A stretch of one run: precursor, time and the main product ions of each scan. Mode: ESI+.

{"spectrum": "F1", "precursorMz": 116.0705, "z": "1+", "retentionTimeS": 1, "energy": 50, "peaks": [[70.065, 100], [116.071, 21]]}

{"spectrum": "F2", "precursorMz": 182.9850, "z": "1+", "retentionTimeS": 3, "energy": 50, "peaks": [[55.081, 44], [56.942, 95], [70.051, 41], [70.065, 100], [72.081, 100], [84.045, 58], [113.963, 82]]}

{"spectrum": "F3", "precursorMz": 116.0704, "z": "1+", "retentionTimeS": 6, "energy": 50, "peaks": [[70.065, 100], [116.071, 22]]}

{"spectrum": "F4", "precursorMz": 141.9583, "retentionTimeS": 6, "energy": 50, "peaks": [[70.065, 100], [96.081, 36], [114.091, 9]]}

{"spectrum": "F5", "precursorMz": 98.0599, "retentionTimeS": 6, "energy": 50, "peaks": [[70.065, 100], [98.060, 31]]}

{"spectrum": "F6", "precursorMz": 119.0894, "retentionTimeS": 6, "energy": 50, "peaks": [[58.306, 34], [72.081, 56], [73.084, 100], [74.060, 45], [74.356, 40], [84.491, 34], [84.539, 34]]}

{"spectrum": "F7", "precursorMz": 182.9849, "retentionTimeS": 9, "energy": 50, "peaks": [[44.050, 35], [56.942, 49], [70.065, 100], [72.081, 73], [84.045, 40], [84.081, 41], [97.969, 53]]}

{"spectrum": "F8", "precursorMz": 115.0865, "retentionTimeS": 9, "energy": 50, "peaks": [[47.808, 3], [65.527, 3], [70.065, 100], [115.087, 11]]}

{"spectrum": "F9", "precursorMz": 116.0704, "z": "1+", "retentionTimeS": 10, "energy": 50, "peaks": [[70.065, 100], [116.070, 22]]}

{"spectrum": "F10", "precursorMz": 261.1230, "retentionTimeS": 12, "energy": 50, "peaks": [[68.049, 46], [70.065, 100], [91.054, 37], [98.982, 45], [107.049, 79], [120.080, 68], [136.075, 88], [157.010, 39], [197.129, 54], [215.118, 50]]}

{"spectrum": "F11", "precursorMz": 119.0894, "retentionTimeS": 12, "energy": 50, "peaks": [[56.050, 44], [59.007, 40], [73.084, 100]]}

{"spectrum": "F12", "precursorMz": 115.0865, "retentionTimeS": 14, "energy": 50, "peaks": [[41.963, 3], [46.943, 3], [70.065, 100], [115.087, 10]]}

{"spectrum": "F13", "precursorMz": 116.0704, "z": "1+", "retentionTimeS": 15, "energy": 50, "peaks": [[70.065, 100], [116.070, 22]]}

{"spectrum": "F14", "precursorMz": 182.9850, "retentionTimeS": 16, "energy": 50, "peaks": [[55.054, 45], [70.065, 100], [72.081, 58], [74.014, 37]]}

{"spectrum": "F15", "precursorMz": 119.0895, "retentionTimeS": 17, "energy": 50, "peaks": [[47.002, 25], [56.057, 27], [72.334, 35], [73.084, 100], [86.387, 27]]}

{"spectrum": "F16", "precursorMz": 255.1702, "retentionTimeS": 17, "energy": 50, "peaks": [[70.065, 48], [79.035, 36], [84.081, 37], [86.096, 100], [108.095, 37], [255.170, 48]]}

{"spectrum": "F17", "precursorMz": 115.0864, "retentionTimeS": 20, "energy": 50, "peaks": [[41.726, 3], [70.065, 100], [71.525, 3], [97.076, 5], [115.086, 6]]}

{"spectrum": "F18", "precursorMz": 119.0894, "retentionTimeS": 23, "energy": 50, "peaks": [[72.081, 58], [73.084, 100], [74.060, 61], [75.878, 43], [103.053, 42], [114.859, 42]]}

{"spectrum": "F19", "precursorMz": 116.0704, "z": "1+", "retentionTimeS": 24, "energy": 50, "peaks": [[70.065, 100], [116.070, 22]]}

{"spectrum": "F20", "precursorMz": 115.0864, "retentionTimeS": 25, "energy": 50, "peaks": [[40.770, 3], [44.049, 3], [66.128, 2], [70.065, 100], [86.360, 2], [87.139, 3], [97.207, 3], [115.087, 8]]}

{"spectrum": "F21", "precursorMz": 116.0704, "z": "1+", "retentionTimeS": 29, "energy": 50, "peaks": [[70.065, 100], [116.071, 22]]}

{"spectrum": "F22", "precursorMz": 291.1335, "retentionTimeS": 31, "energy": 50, "peaks": [[70.065, 11], [98.060, 21], [98.096, 100], [178.971, 6]]}

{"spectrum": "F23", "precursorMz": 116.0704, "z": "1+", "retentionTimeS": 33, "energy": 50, "peaks": [[70.065, 100], [116.070, 24]]}

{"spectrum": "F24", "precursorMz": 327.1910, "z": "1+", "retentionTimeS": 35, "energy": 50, "peaks": [[114.055, 100], [168.101, 86], [182.118, 70], [241.287, 64]]}

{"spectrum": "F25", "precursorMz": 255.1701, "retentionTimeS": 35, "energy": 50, "peaks": [[70.065, 87], [86.097, 100], [210.133, 73], [255.172, 63]]}

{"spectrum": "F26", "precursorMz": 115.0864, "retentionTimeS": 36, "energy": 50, "peaks": [[59.077, 3], [70.065, 100], [76.784, 3], [106.296, 3], [115.087, 10]]}

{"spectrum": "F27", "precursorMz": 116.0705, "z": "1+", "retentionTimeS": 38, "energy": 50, "peaks": [[70.065, 100], [116.071, 22]]}

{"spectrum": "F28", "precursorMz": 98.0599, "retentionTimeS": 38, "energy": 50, "peaks": [[70.065, 100], [98.060, 29]]}

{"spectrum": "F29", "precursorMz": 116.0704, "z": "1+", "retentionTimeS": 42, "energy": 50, "peaks": [[70.065, 100], [116.070, 20]]}

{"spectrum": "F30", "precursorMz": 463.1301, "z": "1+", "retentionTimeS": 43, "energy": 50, "peaks": [[60.398, 11], [64.526, 9], [164.340, 12], [228.394, 13], [228.424, 100], [265.837, 11], [271.949, 12]]}

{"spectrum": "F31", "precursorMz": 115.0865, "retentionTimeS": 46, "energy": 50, "peaks": [[61.183, 3], [70.065, 100], [102.410, 3], [108.114, 4], [115.087, 7]]}

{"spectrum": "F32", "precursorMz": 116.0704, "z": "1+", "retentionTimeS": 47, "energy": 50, "peaks": [[70.065, 100], [116.070, 23]]}

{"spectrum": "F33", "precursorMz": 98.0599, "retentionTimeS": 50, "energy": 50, "peaks": [[70.065, 100], [98.060, 28]]}

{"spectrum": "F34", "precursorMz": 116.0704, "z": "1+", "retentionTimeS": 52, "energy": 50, "peaks": [[70.065, 100], [116.071, 24]]}

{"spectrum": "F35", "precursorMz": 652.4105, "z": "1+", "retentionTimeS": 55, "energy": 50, "peaks": [[84.818, 24], [89.060, 43], [104.429, 25], [228.425, 100], [276.408, 23], [636.546, 22]]}

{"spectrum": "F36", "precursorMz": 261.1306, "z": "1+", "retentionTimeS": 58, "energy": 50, "peaks": [[68.050, 28], [70.065, 100], [107.049, 31], [120.080, 32], [136.076, 48], [187.124, 29], [261.127, 41]]}

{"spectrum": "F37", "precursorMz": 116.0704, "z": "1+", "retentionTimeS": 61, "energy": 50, "peaks": [[70.065, 100], [116.071, 24]]}

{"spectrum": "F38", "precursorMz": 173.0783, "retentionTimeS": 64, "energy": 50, "peaks": [[43.455, 44], [55.015, 49], [70.065, 100]]}

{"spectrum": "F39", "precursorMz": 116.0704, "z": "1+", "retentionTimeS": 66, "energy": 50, "peaks": [[70.065, 100], [116.071, 23]]}

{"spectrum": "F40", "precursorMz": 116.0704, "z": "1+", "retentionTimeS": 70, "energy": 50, "peaks": [[70.065, 100], [116.070, 22]]}

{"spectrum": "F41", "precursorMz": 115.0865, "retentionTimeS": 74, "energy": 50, "peaks": [[43.644, 3], [70.065, 100], [82.424, 3], [102.374, 3], [115.087, 12]]}

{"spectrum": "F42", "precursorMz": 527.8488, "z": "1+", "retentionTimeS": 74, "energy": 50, "peaks": [[62.078, 81], [208.021, 85], [233.938, 100], [394.061, 85]]}

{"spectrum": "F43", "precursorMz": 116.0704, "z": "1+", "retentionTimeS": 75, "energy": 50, "peaks": [[70.065, 100], [116.071, 22]]}

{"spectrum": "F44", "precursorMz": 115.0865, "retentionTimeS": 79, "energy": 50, "peaks": [[40.227, 2], [44.018, 3], [64.395, 2], [69.473, 2], [70.065, 100], [115.087, 9]]}

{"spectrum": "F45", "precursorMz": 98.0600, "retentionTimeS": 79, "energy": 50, "peaks": [[70.065, 100], [98.060, 32]]}

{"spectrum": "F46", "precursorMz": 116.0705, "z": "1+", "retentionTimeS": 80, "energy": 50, "peaks": [[70.065, 100], [116.071, 24]]}

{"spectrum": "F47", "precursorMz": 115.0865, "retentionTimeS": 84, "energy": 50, "peaks": [[41.116, 3], [43.476, 3], [44.094, 3], [51.675, 3], [61.278, 3], [62.622, 3], [70.065, 100], [99.413, 3], [115.087, 8]]}

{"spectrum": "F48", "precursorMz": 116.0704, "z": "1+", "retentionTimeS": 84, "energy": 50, "peaks": [[70.065, 100], [116.071, 22]]}

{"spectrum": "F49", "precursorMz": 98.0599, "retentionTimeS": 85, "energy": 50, "peaks": [[70.065, 100], [98.060, 22]]}

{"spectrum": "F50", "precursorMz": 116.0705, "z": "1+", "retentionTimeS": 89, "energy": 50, "peaks": [[70.065, 100], [116.071, 21]]}

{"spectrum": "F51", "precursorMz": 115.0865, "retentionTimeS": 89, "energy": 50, "peaks": [[59.277, 3], [65.495, 3], [69.760, 3], [70.065, 100], [115.087, 11]]}

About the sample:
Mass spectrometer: Thermo Orbitrap Exploris 240
This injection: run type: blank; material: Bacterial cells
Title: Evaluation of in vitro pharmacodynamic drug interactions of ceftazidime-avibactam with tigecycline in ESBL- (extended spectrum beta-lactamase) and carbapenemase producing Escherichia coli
